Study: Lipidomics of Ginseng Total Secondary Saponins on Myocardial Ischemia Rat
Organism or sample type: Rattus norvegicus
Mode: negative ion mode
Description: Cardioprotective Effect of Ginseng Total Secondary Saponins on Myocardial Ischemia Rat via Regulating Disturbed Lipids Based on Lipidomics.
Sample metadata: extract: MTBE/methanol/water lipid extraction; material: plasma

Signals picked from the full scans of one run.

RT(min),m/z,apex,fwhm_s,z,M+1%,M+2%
19.97,413.279,1.9e3,51,-,-,-
19.97,836.436,9.6e2,7,-,-,-
20.02,762.514,1.7e3,9,-,-,-
20.04,894.547,2.4e3,13,-,-,-
20.04,555.303,1.9e3,12,-,-,-
20.08,601.394,1.1e3,11,-,-,-
20.17,804.579,1.5e3,26,-,-,-
20.19,779.520,1.9e3,22,-,-,-
20.24,951.680,2.1e3,9,-,-,-
20.26,602.388,1.5e3,27,-,-,-
20.28,801.502,2.1e3,35,-,-,-
20.28,806.414,1.1e3,5,-,-,-
20.35,744.424,1.5e3,19,-,-,-
20.39,762.514,1.4e3,8,-,-,-
20.52,555.304,1.9e3,31,-,-,-
20.55,792.495,1.6e3,19,-,-,-
20.62,713.457,1.5e3,21,-,-,-
20.64,870.549,1.9e3,8,-,-,-
20.68,966.664,2.6e3,42,-,-,-
20.68,568.362,1.6e3,10,-,-,-
20.70,951.680,2.4e3,10,-,-,-
20.81,967.666,1.5e3,8,-,-,-
20.84,941.640,2.0e3,16,-,-,-
20.84,859.693,1.5e3,19,-,-,-
20.88,781.462,1.1e3,5,-,-,-
20.90,885.551,2.0e3,17,-,-,-
20.92,792.495,1.8e3,15,-,-,-
20.93,940.648,3.3e3,37,-,-,-
20.97,878.593,1.8e3,31,-,-,-
21.01,779.521,1.8e3,28,-,-,-
21.03,805.478,1.9e3,10,-,-,-
21.04,413.279,1.2e3,19,-,-,-
21.06,745.484,2.0e3,15,-,-,-
21.13,785.515,1.8e3,28,-,-,-
21.13,830.563,1.1e3,16,-,-,-
21.13,851.565,1.1e3,8,-,-,-
21.15,836.568,2.6e3,117,-,-,-
21.15,717.478,1.8e3,119,-,-,-
21.21,804.578,2.0e3,27,-,-,-
21.24,801.502,1.6e3,17,-,-,-
